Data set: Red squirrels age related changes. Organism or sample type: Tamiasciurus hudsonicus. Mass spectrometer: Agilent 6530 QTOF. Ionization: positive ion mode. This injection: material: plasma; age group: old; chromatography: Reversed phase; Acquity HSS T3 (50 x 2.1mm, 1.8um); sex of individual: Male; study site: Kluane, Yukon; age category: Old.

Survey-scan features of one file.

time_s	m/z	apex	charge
1327	517.372	3.1e4	-
1327	539.314	4.2e4	2
1327	798.978	2.0e4	2
1328	520.341	2.3e6	1
1329	544.341	6.6e5	1
1330	997.625	4.8e4	1
1330	568.339	4.7e4	1
1330	478.295	1.3e5	1
1330	566.323	6.8e4	1
1331	502.295	6.9e4	1
1331	496.342	9.2e5	1
1331	991.676	1.4e5	1
1332	518.324	1.6e5	1
1332	267.648	2.7e4	-
1333	508.340	2.9e4	1
1333	463.304	1.9e4	1
1334	507.331	2.3e4	-
1335	551.355	2.5e4	1
1335	546.358	1.0e5	1
1335	568.338	5.1e4	1
1335	125.986	4.0e4	-
1335	387.252	2.2e4	1
1335	84.960	2.1e4	-
1335	595.382	1.9e4	1
1335	143.959	1.8e4	-
1337	267.648	6.2e4	2
1337	518.323	4.1e5	1
1337	762.977	2.7e4	2
1337	515.816	2.6e4	1
1337	524.302	1.9e4	2
1338	496.341	2.7e6	1
1338	991.673	2.1e6	1
1340	522.356	1.9e5	1
1340	454.294	3.7e4	1
1341	540.321	2.0e4	2
1342	546.357	6.3e5	1
1342	568.339	1.7e5	1
1342	292.655	3.1e4	2
1342	504.312	2.1e4	1
1343	570.357	1.3e5	1
1343	592.339	5.1e4	1
1343	125.986	3.1e4	-
1344	528.322	3.0e4	-
1344	506.362	2.8e4	-
1345	280.655	5.5e4	2
1345	544.339	4.1e5	1
1345	541.328	4.5e4	2
1345	801.999	2.3e4	2
1345	550.314	2.0e4	2
1346	522.357	2.3e6	1
1347	480.310	1.3e5	1
1347	502.291	2.6e4	1
1349	518.323	1.9e4	1
1350	594.350	2.3e4	1
1350	572.371	3.3e4	1
1351	510.357	7.0e5	1
1351	532.339	3.4e5	1
1351	274.655	4.2e4	2
1351	377.267	2.7e4	1
1351	529.328	1.9e4	2
1353	548.373	4.3e5	1
1353	482.362	7.5e4	1
1353	293.663	2.7e4	2
1354	570.355	3.0e5	1
1354	504.343	4.5e4	1
1354	536.370	2.0e4	1
1354	491.334	2.1e4	1
1354	473.325	1.8e4	1
1355	279.232	1.9e5	1
1355	335.151	4.7e4	1
1355	317.179	3.9e4	1
1355	475.338	3.6e4	1
1355	261.220	2.7e4	1
1355	595.402	2.0e4	1
1356	420.774	3.2e4	2
1356	524.372	1.3e6	1
1356	543.343	3.4e4	2
1357	482.326	4.2e4	1
1357	998.701	2.1e4	-
1358	508.377	1.5e5	1
1359	530.359	8.6e4	1
1359	125.986	3.5e4	-
1359	143.959	2.6e4	-
1359	184.985	2.0e4	-
1359	269.226	1.2e5	1
1359	441.300	4.2e4	1
1360	281.662	5.0e4	-
1361	524.372	2.3e6	1
1363	482.325	8.2e4	1
1363	805.024	2.3e4	2
1363	552.330	2.1e4	1
1364	543.343	4.5e4	2
1365	305.248	4.4e4	1
1365	421.783	2.2e4	2
1365	546.355	1.7e6	1
1365	379.283	3.2e4	1
1365	281.247	2.0e4	1
1366	572.371	4.5e5	1
1366	550.388	2.0e5	1
1366	455.320	1.9e4	-
1366	337.168	6.0e4	1
1366	599.436	2.6e4	1
1367	319.195	4.4e4	1
1368	457.331	2.4e4	1
1369	508.375	2.2e4	1
1370	466.331	6.4e4	-
1370	538.389	3.8e5	1
1371	560.371	2.9e5	1
1371	288.670	2.5e4	2
1373	532.376	2.7e5	1
1373	510.394	1.5e5	1
1373	468.347	1.1e5	-
1373	395.222	5.3e4	1
1373	490.330	3.4e4	-
1373	295.196	2.1e4	1
1373	336.223	1.9e4	1
1374	574.388	3.3e4	-
1374	307.264	1.9e4	1
1378	380.210	7.3e4	1
1378	321.211	5.7e4	1
1378	364.208	3.1e4	-
1378	603.465	3.1e4	1
1378	381.297	2.4e4	-
1378	615.458	2.1e4	1
1378	332.293	2.0e4	-
1378	574.387	3.4e5	1
1379	552.403	2.2e5	1
1381	293.248	5.5e5	1
1381	315.230	1.4e5	1
1381	166.101	5.2e4	2
1381	261.221	3.9e4	1
1381	312.221	2.5e4	2
1385	879.741	2.2e4	1
1386	184.985	3.6e4	-
1386	125.986	5.9e4	-
1386	143.959	4.6e4	-
1386	84.960	3.0e4	-
1386	145.954	1.8e4	-
1387	365.246	4.3e5	1
1387	360.290	8.6e4	1
1387	191.109	2.8e4	2
1388	413.267	1.5e5	1
1388	343.263	1.4e5	1
1388	391.285	2.4e4	1
1389	783.573	2.3e4	1
1389	371.317	9.2e4	1
1389	763.607	5.8e4	1
1390	319.264	9.4e5	1
1390	393.299	8.2e5	1
1390	287.238	6.8e4	1
1390	338.238	6.5e4	2
1390	179.109	5.8e4	2
1390	336.290	4.2e4	1
1390	341.246	2.4e5	1
1391	326.237	3.0e4	2
1392	295.264	2.8e5	1
1392	167.109	6.9e4	2
1392	314.237	5.5e4	2
1392	263.237	4.2e4	1
1392	317.246	2.6e4	1
1394	423.253	5.1e4	1
1394	323.226	2.6e4	1
1394	364.253	2.0e4	1
1398	360.325	2.0e5	1
1398	338.342	1.3e5	1
1398	580.434	6.0e4	1
1399	602.416	3.5e4	1
1399	879.740	2.3e4	1
1401	367.262	1.6e5	1
1401	345.279	5.4e4	1
1401	362.307	2.7e4	1
1401	343.261	4.9e4	1
1402	321.279	1.5e5	1
1402	180.117	3.3e4	2
1404	175.622	5.6e4	2
1409	441.298	5.1e4	1
1410	297.279	8.8e4	1
1410	168.117	3.3e4	2
1410	188.630	3.1e4	2
1410	316.252	2.6e4	2
1410	594.449	2.1e4	1
1415	143.959	5.2e4	-
1416	125.986	7.5e4	-
1416	84.960	3.6e4	1
1416	879.741	3.3e4	1
1417	184.985	4.0e4	-
1421	675.545	6.2e4	1
1421	697.526	3.5e4	1
1422	630.448	2.5e4	1
1423	608.465	3.5e4	1
1426	701.561	1.2e5	1
1426	723.543	9.0e4	1
1426	370.257	2.5e4	2
1427	800.522	5.3e4	1
1427	778.540	5.0e4	1
1429	168.982	3.5e4	-
1429	145.954	2.0e4	-
1430	877.726	2.4e4	1
1431	671.575	4.3e4	1
1432	689.560	1.1e5	1
1432	711.542	6.9e4	1
1433	828.551	2.3e4	1
1434	469.363	3.4e4	1
1434	189.638	3.2e4	2
1434	754.538	3.0e4	1
1435	425.340	2.7e4	1
1436	804.554	1.6e5	1
1436	826.537	6.1e4	1
1436	730.539	3.0e4	1
1438	803.035	2.0e4	-
1439	780.557	7.4e5	1
1439	802.540	3.2e5	1
1439	409.755	6.8e4	2
1439	799.527	2.4e4	2
1443	854.568	1.9e4	1
1445	703.576	9.9e5	1
1445	725.558	2.3e5	1
1445	722.545	2.9e4	2
1446	371.265	6.5e4	2
1447	830.567	7.8e4	1
1447	852.551	3.6e4	1
1448	768.554	2.4e4	1
1449	828.553	2.1e5	1
1449	422.762	4.2e4	2
1450	806.571	5.9e5	1
1450	744.555	3.5e4	1
1452	756.555	8.3e5	1
1454	778.537	1.5e5	1
1454	729.591	3.8e4	1
1455	397.754	3.0e4	2
1456	143.959	3.1e4	-
1456	84.960	1.9e4	-
1457	125.986	4.5e4	-
1457	184.986	2.5e4	1
1457	168.982	2.1e4	1
1458	804.553	2.0e5	1
1458	410.762	3.9e4	2
1458	705.592	4.3e4	1
1460	806.571	5.5e5	1
1460	828.553	1.4e5	1
1461	422.762	2.7e4	2
1461	832.585	8.7e4	1
1461	717.591	2.5e4	1
1462	830.563	4.0e4	1
1462	854.567	2.4e4	1
1462	808.583	1.6e5	1
1462	770.570	2.2e4	1
1464	782.571	1.3e6	1
1469	758.571	1.4e6	1
1470	780.552	2.0e5	1
1470	770.570	3.9e4	1
1470	398.762	3.0e4	2
1471	792.583	3.5e4	1
1472	423.769	2.6e4	2
1472	808.586	7.9e5	1
1472	830.567	1.5e5	1
1473	766.540	1.9e4	1
1476	784.588	1.3e6	1
1476	742.557	2.7e4	1
1477	806.570	2.1e5	1
1477	411.770	3.6e4	2
1478	820.584	2.1e4	1
1479	731.608	1.0e5	1
1479	143.959	2.2e4	-
1479	753.589	1.9e4	1
1479	125.986	3.6e4	-
1481	830.570	5.0e4	1
1481	808.588	3.7e5	1
1481	766.576	7.0e4	1
1482	834.603	2.2e5	1
1482	369.353	1.0e5	1
1482	856.583	2.5e4	1
1483	768.591	9.2e4	1
1483	796.587	3.1e5	1
1484	818.570	4.3e4	1
1484	792.588	2.3e4	1
1484	734.571	7.9e4	1
1485	810.602	2.9e5	1
1486	832.583	7.0e4	1
1486	772.587	2.5e5	1
1486	794.570	5.9e4	1
1489	784.586	1.1e6	1
1490	768.590	6.1e4	1
1491	757.621	2.1e4	-
1493	744.590	4.1e4	1
1494	760.587	1.0e6	1
1494	782.569	2.4e5	1
1495	399.770	4.4e4	2
1497	125.986	4.3e4	-
1497	143.959	2.8e4	-
1497	184.985	2.1e4	1
1498	84.960	2.0e4	-
1498	816.588	5.4e4	1
1499	834.603	4.3e5	1
1499	794.608	1.7e5	1
1499	856.585	1.4e5	1
1499	436.778	2.7e4	2
1501	792.577	2.9e4	1
1501	808.583	6.7e4	1
1501	770.606	5.0e4	1
1501	798.600	2.3e4	1
1502	832.584	1.6e5	1
1502	424.777	2.3e4	2
1504	810.602	1.3e6	1
1511	786.602	1.4e6	1
1513	808.584	2.2e5	1
1513	412.778	3.9e4	2
1514	832.583	3.6e4	1
1514	836.616	5.9e4	1
1515	858.597	2.0e4	1
1517	774.601	4.7e4	1
1518	796.594	2.4e4	1
1521	770.607	7.4e4	1
1521	792.589	3.9e4	1
1521	818.602	2.0e4	1
1522	846.598	3.4e4	1
1522	728.559	3.2e4	1
1523	824.616	6.5e4	1
1524	746.605	3.3e4	1
1526	759.636	4.4e4	1
1527	800.616	6.2e4	-
1527	836.614	1.6e5	1
1527	858.598	4.7e4	1
1528	794.603	2.7e4	1
1529	812.617	5.9e5	1
1529	834.599	2.0e5	1
1529	425.785	3.7e4	2
1531	752.559	2.2e4	1
1532	824.616	8.7e4	1
1532	846.597	3.7e4	1
1532	762.600	3.4e4	1
1532	820.620	2.8e4	1
1534	778.573	2.9e4	1
1536	800.615	1.4e5	1
1536	822.600	8.3e4	1
1538	669.558	1.9e4	1
1540	818.604	1.0e5	1
1540	796.622	1.6e5	1
1542	754.574	4.7e4	1
1542	776.557	2.0e4	1
1544	788.618	5.2e5	1
1544	810.599	2.1e5	1
1544	413.785	3.7e4	2
1545	772.622	9.7e4	1
1546	794.604	3.9e4	1
1546	838.632	2.5e4	1
1547	730.575	2.4e4	1
1557	615.497	2.5e4	1
1560	814.633	8.5e4	1
1560	836.614	6.4e4	1
1561	838.629	3.5e4	1
1561	860.613	2.1e4	1
1573	641.513	1.3e5	1
1578	669.560	8.1e4	1
1582	369.352	2.6e4	-
1583	671.574	5.3e4	1
1590	787.669	2.2e4	1
1603	695.576	6.7e4	-
1605	696.579	3.5e4	-
1626	643.528	2.7e4	1
1710	903.743	9.7e4	-
1711	904.746	5.8e4	-
